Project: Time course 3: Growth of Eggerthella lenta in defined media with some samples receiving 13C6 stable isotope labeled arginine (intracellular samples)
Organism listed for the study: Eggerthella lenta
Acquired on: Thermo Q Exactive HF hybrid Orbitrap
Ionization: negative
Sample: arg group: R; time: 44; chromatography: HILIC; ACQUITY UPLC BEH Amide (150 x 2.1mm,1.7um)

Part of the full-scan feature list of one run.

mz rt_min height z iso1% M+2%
112.9857 7.04 5.4e5 - - -
115.9208 7.05 8.5e6 - - -
144.9235 7.05 5.9e6 - - -
116.9286 7.07 2.7e6 - - -
116.9211 7.07 1.0e6 - - -
136.8917 7.07 5.1e5 - - -
134.8948 7.08 1.5e6 - - -
116.0354 7.08 7.7e5 - - -
163.8975 7.08 3.0e5 - - -
144.0667 7.08 2.3e5 - - -
130.0510 7.08 1.8e5 - - -
135.8948 7.08 1.7e5 1 6 41
112.9857 7.11 6.3e5 - - -
102.9321 7.11 3.0e5 - - -
115.9208 7.12 1.2e7 - - -
116.9210 7.12 1.4e6 1 7 -
61.9883 7.12 9.4e5 - - -
99.9259 7.12 5.5e5 - - -
213.8799 7.12 3.4e5 - - -
100.9154 7.12 2.0e5 - - -
231.9318 7.13 1.0e6 - - -
98.9393 7.13 5.7e5 - - -
187.9419 7.13 1.9e5 - - -
102.9320 7.14 2.6e5 - - -
115.9444 7.16 1.8e5 1 12 -
91.0038 7.17 2.2e6 - - -
61.9883 7.17 7.9e5 - - -
257.8194 7.17 2.1e5 - - -
101.9338 7.19 1.2e6 - - -
116.0354 7.19 7.4e5 - - -
235.9263 7.19 3.1e5 - - -
146.9386 7.19 2.4e5 - - -
216.8539 7.19 2.1e5 - - -
177.9032 7.19 2.0e5 - - -
255.8224 7.19 1.8e5 - - -
190.9286 7.21 4.2e5 - - -
115.9432 7.29 1.8e5 - - -
200.8590 7.31 3.4e5 - - -
312.8365 7.31 2.3e5 - - -
61.9883 7.35 7.9e5 - - -
146.9217 7.35 2.6e5 - - -
115.9208 7.36 1.2e7 - - -
144.9235 7.36 8.7e6 - - -
145.9237 7.36 1.0e6 1 10 -
113.9263 7.36 6.6e5 - - -
117.9191 7.36 3.6e5 - - -
100.9337 7.37 1.0e7 1 0 -
116.9285 7.37 3.9e6 - - -
194.9060 7.37 8.4e5 - - -
98.9393 7.37 5.6e5 - - -
114.9341 7.37 2.0e5 - - -
142.9290 7.38 4.5e5 - - -
134.8947 7.39 1.2e6 - - -
117.9287 7.39 4.7e5 - - -
61.9883 7.40 7.8e5 - - -
118.9242 7.40 1.9e5 - - -
116.0354 7.43 6.9e5 - - -
102.0197 7.43 2.2e5 - - -
116.9285 7.44 3.8e6 - - -
112.9857 7.44 8.9e5 - - -
115.9440 7.44 1.9e5 - - -
116.9211 7.45 1.0e6 - - -
112.9857 7.52 1.1e6 - - -
61.9883 7.52 8.9e5 - - -
102.0197 7.52 2.0e5 1 4 -
102.9323 7.55 1.8e5 - - -
116.9285 7.56 3.4e6 - - -
112.9857 7.56 1.1e6 - - -
116.0354 7.56 6.7e5 - - -
61.9883 7.59 6.7e5 - - -
146.9660 7.59 3.5e5 - - -
91.0038 7.61 2.0e6 - - -
129.9758 7.61 1.8e5 - - -
98.9393 7.62 3.1e5 - - -
316.9481 7.67 7.4e5 1 5 3
180.9731 7.67 3.7e5 1 4 -
112.9857 7.68 6.1e6 1 2 1
248.9607 7.68 6.9e5 1 5 2
384.9357 7.68 5.2e5 1 7 3
452.9234 7.68 4.2e5 1 8 4
520.9107 7.68 3.0e5 1 9 5
588.8985 7.68 2.1e5 1 12 4
115.9207 7.70 8.3e6 - - -
100.9337 7.70 5.1e6 1 0 -
117.0194 7.70 1.7e6 1 5 -
99.9259 7.70 4.2e5 1 9 -
102.0197 7.70 2.2e5 - - -
129.9364 7.70 2.0e5 - - -
130.0510 7.70 1.9e5 - - -
89.0245 7.70 1.8e5 - - -
128.0354 7.72 1.3e6 1 6 -
91.0038 7.73 2.6e6 - - -
173.9262 7.74 1.2e6 1 2 3
89.0245 7.74 2.1e5 - - -
129.9758 7.75 3.4e5 - - -
146.9386 7.78 2.1e5 - - -
101.9338 7.80 3.2e5 - - -
61.9883 7.85 8.9e5 - - -
190.9286 7.85 4.5e5 - - -
194.9059 7.85 3.7e5 - - -
116.9285 7.92 2.1e6 - - -
61.9883 7.92 8.5e5 - - -
116.9210 7.92 6.2e5 - - -
134.8947 7.92 5.0e5 - - -
99.9259 7.92 3.7e5 - - -
101.9338 7.92 3.7e5 - - -
146.9387 7.92 2.4e5 - - -
100.9337 7.93 3.3e6 - - -
91.0038 7.93 2.9e6 - - -
116.0354 7.93 6.5e5 - - -
98.9393 7.93 2.6e5 - - -
117.9287 7.93 2.5e5 - - -
89.0245 7.93 1.9e5 - - -
101.9338 8.03 3.2e5 - - -
100.9337 8.04 2.8e6 - - -
91.0038 8.05 2.7e6 - - -
112.9857 8.05 1.1e6 - - -
61.9883 8.05 9.2e5 - - -
115.9208 8.06 5.1e6 - - -
61.9883 8.06 9.6e5 - - -
113.9263 8.14 2.0e5 - - -
99.9259 8.15 2.6e5 - - -
231.9318 8.20 8.9e6 - - -
118.0510 8.20 7.0e6 1 5 1
116.9286 8.20 2.0e6 - - -
187.9419 8.20 1.8e6 - - -
232.9314 8.20 8.7e5 1 20 1
203.0287 8.20 7.9e5 1 5 -
259.0913 8.20 7.2e5 1 8 -
258.9791 8.20 6.8e5 1 9 -
186.0385 8.20 6.6e5 1 6 -
229.9374 8.20 4.8e5 1 6 14
200.9736 8.20 4.7e5 - - -
99.9259 8.20 3.4e5 - - -
337.0343 8.20 2.4e5 1 10 24
290.0209 8.20 2.1e5 - - -
217.9760 8.20 2.1e5 - - -
248.9220 8.20 2.0e5 1 8 -
61.9883 8.21 1.2e6 - - -
233.9301 8.21 2.3e5 1 5 -
89.0245 8.21 1.7e5 - - -
116.0354 8.23 6.3e5 - - -
91.0038 8.27 2.9e6 - - -
112.9857 8.27 9.9e5 - - -
61.9883 8.33 1.2e6 - - -
112.9857 8.34 1.1e6 - - -
118.0510 8.39 2.2e5 - - -
91.0038 8.41 2.7e6 - - -
129.9758 8.41 2.1e5 - - -
61.9883 8.48 1.2e6 - - -
112.9857 8.48 1.1e6 - - -
115.9208 8.53 2.6e6 - - -
144.9235 8.53 1.4e6 - - -
99.9259 8.57 2.9e5 - - -
116.0354 8.58 5.9e5 - - -
231.9318 8.59 6.3e6 - - -
187.9419 8.59 1.2e6 1 2 2
117.0194 8.59 9.0e5 - - -
189.0130 8.59 8.2e5 1 3 1
343.9951 8.59 7.9e5 1 13 2
232.9315 8.59 6.4e5 1 20 2
172.0228 8.59 5.2e5 1 4 -
229.9374 8.59 3.1e5 1 9 14
261.9895 8.59 2.5e5 - - -
309.0030 8.59 2.3e5 1 9 23
104.0354 8.61 6.2e6 1 4 1
116.9286 8.61 1.8e6 - - -
231.0600 8.61 9.3e5 1 8 1
244.9634 8.61 7.2e5 - - -
186.9579 8.61 4.0e5 - - -
99.9259 8.61 2.7e5 - - -
96.9697 8.61 2.0e5 - - -
61.9883 8.62 1.4e6 - - -
248.9220 8.62 2.0e5 - - -
118.0510 8.62 1.9e5 - - -
91.0038 8.63 2.9e6 - - -
146.9660 8.69 1.8e6 - - -
116.9210 8.69 3.1e5 - - -
91.0038 8.79 2.8e6 - - -
61.9883 8.79 1.3e6 - - -
112.9857 8.79 1.1e6 - - -
116.0354 8.79 6.2e5 - - -
96.9697 8.79 1.9e5 - - -
99.9260 8.81 1.9e5 - - -
387.1149 8.88 3.8e5 1 13 3
404.1050 8.88 3.0e5 1 12 4
116.9286 9.00 1.4e6 1 0 -
96.9697 9.01 2.3e5 - - -
61.9884 9.02 1.1e6 - - -
115.9208 9.03 2.3e6 - - -
129.9758 9.03 2.0e5 - - -
91.0038 9.07 2.6e6 - - -
116.9286 9.12 1.4e6 - - -
61.9883 9.12 1.2e6 - - -
112.9857 9.12 1.1e6 - - -
116.9214 9.15 1.8e5 - - -
164.9571 9.21 1.9e5 - - -
61.9883 9.23 1.3e6 - - -
231.9318 9.24 2.8e6 - - -
116.0354 9.24 6.8e5 - - -
